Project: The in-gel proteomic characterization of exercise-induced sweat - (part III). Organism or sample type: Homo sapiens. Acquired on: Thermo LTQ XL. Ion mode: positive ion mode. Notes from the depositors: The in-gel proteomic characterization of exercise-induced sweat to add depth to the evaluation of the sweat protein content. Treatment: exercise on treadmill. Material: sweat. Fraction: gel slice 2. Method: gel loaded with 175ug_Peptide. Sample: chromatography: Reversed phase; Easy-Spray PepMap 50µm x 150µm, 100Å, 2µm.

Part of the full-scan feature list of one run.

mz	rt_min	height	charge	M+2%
626.259	24.75	5.5e3	-	-
473.091	24.75	4.6e3	-	-
680.374	24.90	2.2e4	-	-
373.136	24.90	2.0e4	-	-
815.107	24.90	8.7e3	-	-
355.126	24.90	8.6e3	-	-
357.178	24.90	8.5e3	-	-
860.450	24.90	6.9e3	-	-
479.967	24.90	6.5e3	-	-
395.878	24.90	3.6e3	-	-
394.917	24.90	3.2e3	-	-
591.095	25.06	4.1e3	-	-
494.983	25.06	3.0e3	-	-
350.009	25.21	1.7e4	-	-
918.465	25.21	1.2e4	-	-
489.181	25.21	8.5e3	-	-
395.941	25.21	8.1e3	-	-
427.878	25.21	6.2e3	-	-
560.066	25.36	1.1e4	-	-
418.996	25.36	7.7e3	-	-
545.110	25.36	7.1e3	-	-
519.192	25.36	6.8e3	-	-
709.143	25.36	6.6e3	-	-
682.910	25.36	4.7e3	-	-
746.388	25.50	2.2e4	-	-
854.470	25.50	1.9e4	-	-
708.392	25.50	1.8e4	-	-
824.502	25.50	1.8e4	-	-
890.351	25.50	1.6e4	-	-
932.406	25.50	1.5e4	-	-
954.389	25.50	1.5e4	-	-
762.410	25.50	1.4e4	-	-
822.395	25.50	1.3e4	-	-
860.340	25.50	1.3e4	-	-
371.229	25.50	1.2e4	-	-
846.483	25.50	1.2e4	-	-
515.283	25.50	1.2e4	-	-
383.230	25.50	1.1e4	-	-
931.398	25.50	9.3e3	-	-
553.335	25.50	8.8e3	-	-
1008.132	25.50	5.9e3	-	-
686.348	25.64	1.4e4	-	-
604.093	25.64	1.2e4	-	-
680.091	25.64	1.1e4	-	-
359.143	25.64	1.1e4	-	-
602.077	25.64	9.4e3	-	-
847.332	25.64	8.9e3	-	-
363.103	25.64	6.8e3	-	-
901.164	25.79	1.9e4	1	-
1006.135	25.79	1.4e4	-	-
938.495	25.79	8.9e3	-	-
355.235	25.79	6.6e3	-	-
725.432	25.79	6.2e3	-	-
577.234	25.94	5.5e3	-	-
737.282	26.09	5.7e3	-	-
797.115	26.24	6.7e3	-	-
560.199	26.40	2.3e4	-	-
476.178	26.40	2.2e4	-	-
1237.587	26.40	2.2e4	-	-
1443.556	26.40	2.2e4	-	-
729.278	26.40	2.1e4	-	-
606.205	26.40	2.0e4	-	-
730.267	26.40	2.0e4	-	-
936.396	26.40	1.9e4	-	-
456.246	26.40	1.9e4	-	-
1441.580	26.40	1.9e4	-	-
599.268	26.40	1.7e4	-	-
722.281	26.40	1.7e4	2	-
511.068	26.40	1.5e4	-	-
807.353	26.40	1.4e4	-	-
513.083	26.40	1.3e4	-	-
415.147	26.40	1.3e4	-	-
961.426	26.40	1.2e4	-	-
835.387	26.40	1.1e4	-	-
644.289	26.40	9.6e3	-	-
683.296	26.40	8.4e3	-	-
843.346	26.40	7.8e3	-	-
728.777	26.40	6.7e3	-	-
725.792	26.40	6.1e3	-	-
539.283	26.40	5.4e3	-	-
365.999	26.40	4.7e3	-	-
360.029	26.40	4.3e3	-	-
653.248	26.40	4.2e3	-	-
415.037	26.40	4.0e3	-	-
714.300	26.55	1.5e4	-	-
873.357	26.55	1.5e4	-	-
444.026	26.55	9.4e3	-	-
607.244	26.55	5.2e3	-	-
680.367	26.70	2.1e4	-	-
475.014	26.70	1.8e4	-	-
468.073	26.70	1.4e4	-	-
597.034	26.70	1.4e4	-	-
582.253	26.70	1.2e4	-	-
444.210	26.70	5.9e3	-	-
592.992	26.86	4.7e3	-	-
590.994	27.01	6.1e3	-	-
529.078	27.01	4.4e3	-	-
400.986	27.01	3.6e3	-	-
1362.707	27.16	6.2e3	-	-
545.043	27.16	5.8e3	-	-
409.293	27.16	5.1e3	-	-
731.405	27.31	1.1e4	-	-
722.102	27.31	9.7e3	-	-
770.038	27.31	6.6e3	-	-
768.040	27.31	6.1e3	-	-
661.361	27.46	1.4e4	-	-
704.321	27.46	1.4e4	-	-
690.130	27.46	1.0e4	-	-
596.042	27.60	1.1e4	-	-
581.269	27.91	2.3e4	-	-
598.296	27.91	2.2e4	-	-
401.240	27.91	2.2e4	-	-
499.288	27.91	2.1e4	-	-
407.230	27.91	2.0e4	-	-
535.288	27.91	1.9e4	-	-
353.158	27.91	1.9e4	-	-
1197.625	27.91	1.9e4	-	-
699.405	27.91	1.9e4	-	-
439.230	27.91	1.9e4	-	-
1433.700	27.91	1.9e4	1	-
710.371	27.91	1.9e4	-	-
1247.600	27.91	1.8e4	-	-
583.320	27.91	1.7e4	-	-
813.448	27.91	1.7e4	-	-
517.237	27.91	1.7e4	-	-
987.492	27.91	1.6e4	-	-
710.313	27.91	1.6e4	-	-
727.338	27.91	1.6e4	-	-
357.178	27.91	1.6e4	-	-
455.262	27.91	1.5e4	-	-
448.147	27.91	1.5e4	-	-
369.141	27.91	1.4e4	-	-
593.232	27.91	1.3e4	-	-
1619.802	27.91	1.3e4	-	-
391.162	27.91	1.3e4	-	-
472.277	27.91	1.3e4	-	-
425.215	27.91	1.3e4	-	-
437.179	27.91	1.3e4	-	-
536.247	27.91	1.2e4	-	-
610.259	27.91	1.2e4	-	-
483.203	27.91	1.2e4	-	-
436.183	27.91	1.2e4	-	-
776.345	27.91	1.1e4	-	-
840.423	27.91	1.1e4	-	-
454.205	27.91	1.0e4	-	-
566.294	27.91	9.8e3	-	-
471.293	27.91	9.7e3	-	-
369.177	27.91	9.4e3	-	-
358.173	27.91	8.6e3	-	-
441.062	27.91	8.5e3	-	-
564.241	27.91	8.4e3	-	-
1052.538	27.91	8.3e3	-	-
440.274	27.91	8.0e3	-	-
631.092	27.91	6.7e3	-	-
386.204	27.91	6.6e3	-	-
573.056	27.91	6.5e3	-	-
553.274	27.91	6.3e3	-	-
442.241	27.91	6.1e3	-	-
477.009	27.91	5.3e3	-	-
1142.527	28.06	2.2e4	-	-
1395.667	28.06	1.7e4	-	-
471.036	28.06	1.2e4	-	-
353.183	28.06	1.2e4	-	-
485.089	28.06	9.0e3	-	-
377.064	28.06	7.5e3	-	-
1521.721	28.06	7.2e3	-	-
898.405	28.06	6.5e3	-	-
1571.423	28.06	6.3e3	-	-
355.235	28.06	6.1e3	-	-
398.204	28.06	6.0e3	-	-
381.178	28.06	5.7e3	-	-
1126.160	28.21	1.5e4	-	-
601.296	28.21	7.5e3	-	-
425.031	28.21	5.7e3	-	-
658.239	28.21	4.9e3	-	-
1121.475	28.36	1.7e4	-	-
458.041	28.36	1.4e4	-	-
471.075	28.36	7.7e3	-	-
356.071	28.36	3.2e3	-	-
355.126	28.52	5.8e3	-	-
772.469	28.67	2.2e4	-	-
1030.556	28.67	1.8e4	1	-
642.358	28.67	8.7e3	-	-
917.142	28.67	8.4e3	-	-
1819.130	28.67	4.9e3	-	-
473.091	28.82	4.0e3	-	-
1321.681	28.98	2.0e4	-	-
1656.860	28.98	1.8e4	-	-
758.417	28.98	1.5e4	-	-
572.352	28.98	1.2e4	-	-
829.436	28.98	8.8e3	-	-
559.022	28.98	5.2e3	-	-
415.037	28.98	3.8e3	-	-
618.054	29.13	1.0e4	-	-
1521.446	29.13	7.4e3	-	-
1043.558	29.13	5.8e3	-	-
400.985	29.13	4.4e3	-	-
541.115	29.13	4.1e3	-	-
917.548	29.27	1.5e4	-	-
430.230	29.27	7.9e3	-	-
562.043	29.27	6.8e3	-	-
708.104	29.27	4.7e3	-	-
1044.498	29.42	2.2e4	-	-
1064.514	29.42	2.2e4	-	-
401.204	29.42	2.0e4	-	-
686.840	29.42	1.7e4	2	-
458.225	29.42	1.4e4	-	-
383.193	29.42	1.4e4	-	-
707.825	29.42	1.2e4	-	-
715.320	29.42	1.1e4	-	-
1444.601	29.42	9.8e3	1	-
529.262	29.42	8.7e3	-	-
427.194	29.42	7.7e3	-	-
592.278	29.42	7.7e3	-	-
373.209	29.42	7.4e3	-	-
445.205	29.42	6.3e3	-	-
512.236	29.42	6.1e3	-	-
472.241	29.42	5.8e3	-	-
1466.581	29.42	5.7e3	-	-
561.020	29.42	5.1e3	-	-
413.167	29.42	4.3e3	-	-
528.326	29.42	4.1e3	-	-
410.040	29.42	3.5e3	-	-
584.066	29.58	5.8e3	-	-
1521.778	29.58	5.2e3	-	-
412.220	29.58	4.6e3	-	-
465.266	29.58	3.7e3	-	-
1042.555	29.73	9.4e3	-	-
1576.417	29.73	6.0e3	-	-
576.318	29.89	1.8e4	-	-
565.260	30.05	9.4e3	-	-
1576.218	30.05	9.0e3	-	-
529.060	30.05	7.7e3	-	-
1824.328	30.05	4.9e3	-	-
945.502	30.05	4.0e3	-	-
706.107	30.36	1.1e4	-	-
411.032	30.36	5.8e3	-	-
1525.768	30.36	4.9e3	-	-
1517.115	30.52	1.9e4	-	-
738.079	30.52	1.1e4	-	-
1825.531	30.52	4.5e3	-	-
1575.417	30.52	4.2e3	-	-
1203.639	30.67	1.0e4	-	-
519.297	30.67	7.4e3	-	-
353.146	30.67	4.8e3	-	-
398.204	30.67	4.5e3	-	-
682.109	30.67	4.4e3	-	-
1453.780	30.98	1.8e4	-	-
1576.619	30.98	5.8e3	-	-
393.298	30.98	4.9e3	-	-
1516.110	31.14	1.6e4	-	-
409.293	31.14	1.4e4	-	-
1521.944	31.14	8.0e3	-	-
484.300	31.30	2.1e4	-	-
615.370	31.30	2.1e4	-	-
1340.695	31.30	2.0e4	-	-
427.183	31.30	2.0e4	-	-
843.482	31.30	2.0e4	-	-
1043.562	31.30	1.9e4	-	-
501.326	31.30	1.2e4	-	-
1184.595	31.30	1.1e4	-	-
1570.219	31.30	9.8e3	-	-
747.036	31.30	9.1e3	-	-
573.347	31.30	8.5e3	-	-
685.232	31.30	7.8e3	-	-
1828.522	31.30	7.2e3	-	-
572.352	31.30	5.1e3	-	-
387.152	31.45	2.2e4	-	-
401.167	31.45	1.0e4	-	-
355.162	31.45	1.0e4	-	-
372.188	31.45	7.6e3	-	-
1202.361	31.45	7.5e3	-	-
706.322	31.45	7.1e3	-	-
1825.133	31.45	5.2e3	-	-
519.257	31.45	5.1e3	-	-
682.900	31.45	3.2e3	-	-
1571.221	31.60	1.9e4	-	-
1582.608	31.60	4.3e3	-	-
1520.943	31.60	2.8e3	-	-
1840.519	31.76	5.1e3	-	-
411.032	31.76	3.3e3	-	-
422.157	31.76	3.1e3	-	-
820.421	32.07	1.7e4	-	-
389.183	32.07	1.6e4	-	-
1517.615	32.07	8.8e3	-	-
373.136	32.07	3.4e3	-	-
561.011	32.07	3.3e3	-	-
1820.135	32.23	1.7e4	-	-
1284.574	32.23	4.2e3	-	-
1841.305	32.23	3.4e3	-	-
708.801	32.23	3.3e3	-	-
854.428	32.38	2.0e4	1	-
789.400	32.38	1.2e4	-	-
1107.051	32.38	1.1e4	2	-
725.385	32.38	7.2e3	-	-
397.209	32.38	7.1e3	-	-
458.261	32.38	6.0e3	-	-
559.309	32.38	5.2e3	-	-
1825.330	32.54	1.5e4	-	-
547.031	32.54	4.4e3	-	-
671.853	32.70	7.9e3	-	-
576.953	32.70	6.9e3	-	-
369.153	32.70	6.8e3	-	-
1287.653	32.70	5.4e3	-	-
353.183	32.70	3.5e3	-	-
523.034	32.81	1.8e4	-	-
581.341	32.81	1.2e4	-	-
355.970	32.81	1.1e4	-	-
418.278	32.81	7.0e3	-	-
870.506	32.97	2.0e4	-	-
1824.328	32.97	9.8e3	-	-
1576.417	32.97	6.1e3	-	-
1070.521	33.13	2.1e4	-	-
1820.536	33.13	1.4e4	-	-
1824.729	33.13	9.0e3	-	-
645.300	33.29	2.2e4	-	-
408.188	33.29	2.0e4	-	-
841.397	33.29	1.6e4	-	-
1068.524	33.29	1.5e4	-	-
388.162	33.29	1.2e4	-	-
1521.614	33.29	1.2e4	-	-
880.846	33.29	1.2e4	-	-
877.863	33.29	1.0e4	-	-
597.325	33.29	5.9e3	-	-
845.385	33.45	1.1e4	-	-
1825.936	33.45	8.6e3	-	-
364.235	33.61	1.7e4	-	-
691.336	33.61	1.1e4	-	-
1824.130	33.61	7.1e3	-	-
1819.134	33.77	1.7e4	-	-
1521.446	33.77	1.3e4	-	-
933.465	33.77	7.7e3	-	-
1520.779	33.92	1.4e4	-	-
1267.570	33.92	1.3e4	-	-
411.996	33.92	1.2e4	-	-
1570.220	33.92	9.7e3	-	-
1838.914	33.92	4.9e3	-	-
1570.420	34.07	2.0e4	1	-
1367.705	34.07	8.8e3	-	-
1137.582	34.23	2.2e4	-	-
1571.020	34.23	2.0e4	-	-
1836.318	34.23	5.4e3	-	-
1839.506	34.70	7.4e3	-	-
388.151	34.84	2.3e4	-	-
372.192	34.84	2.1e4	-	-
447.184	34.84	2.0e4	-	-
430.176	34.84	1.7e4	-	-
1516.111	34.84	1.2e4	-	-
737.360	34.99	2.2e4	-	-
491.189	34.99	1.9e4	-	-
466.169	34.99	1.8e4	-	-
488.226	34.99	1.8e4	-	-
1819.331	34.99	1.8e4	-	-
646.331	34.99	1.5e4	-	-
1126.532	35.28	2.2e4	-	-
1140.024	35.28	2.1e4	-	-
355.235	35.28	2.0e4	-	-
363.200	35.28	1.8e4	-	-
412.185	35.28	1.8e4	-	-
427.219	35.28	1.7e4	-	-
1828.931	35.28	1.4e4	-	-
560.982	35.74	1.0e4	-	-
1820.334	35.89	2.0e4	-	-
470.262	35.89	1.9e4	-	-
1051.477	36.35	2.0e4	2	-
1570.218	36.35	1.6e4	-	-
376.991	36.35	8.7e3	-	-
1186.496	36.35	8.7e3	-	-
619.320	36.50	6.3e3	-	-
1571.826	36.50	6.3e3	-	-
821.381	36.65	1.9e4	-	-
1008.923	36.65	1.6e4	-	-
1063.509	36.65	1.4e4	-	-
950.424	36.65	1.4e4	-	-
1521.280	36.65	1.1e4	-	-
1667.810	36.65	8.0e3	-	-
1056.507	36.81	8.9e3	-	-
711.843	36.81	7.2e3	-	-
1039.473	36.97	2.1e4	-	-
664.317	36.97	2.0e4	-	-
1126.504	36.97	1.9e4	-	-
1211.510	36.97	1.9e4	-	-
1082.602	36.97	1.4e4	-	-
550.274	36.97	1.2e4	-	-
528.193	36.97	6.6e3	-	-
925.430	37.13	6.8e3	-	-
1819.332	37.30	1.8e4	-	-
426.199	37.30	1.7e4	-	-
476.995	37.30	1.3e4	-	-
719.353	37.30	1.0e4	-	-
1125.528	37.30	9.1e3	-	-
646.320	37.30	7.2e3	-	-
389.183	37.46	2.0e4	-	-
963.470	37.46	1.7e4	-	-
488.251	37.46	7.2e3	-	-
480.009	37.46	6.9e3	-	-
467.040	37.46	6.3e3	-	-
443.012	37.62	1.7e4	-	-
422.981	37.62	1.1e4	-	-
508.962	37.62	5.5e3	-	-
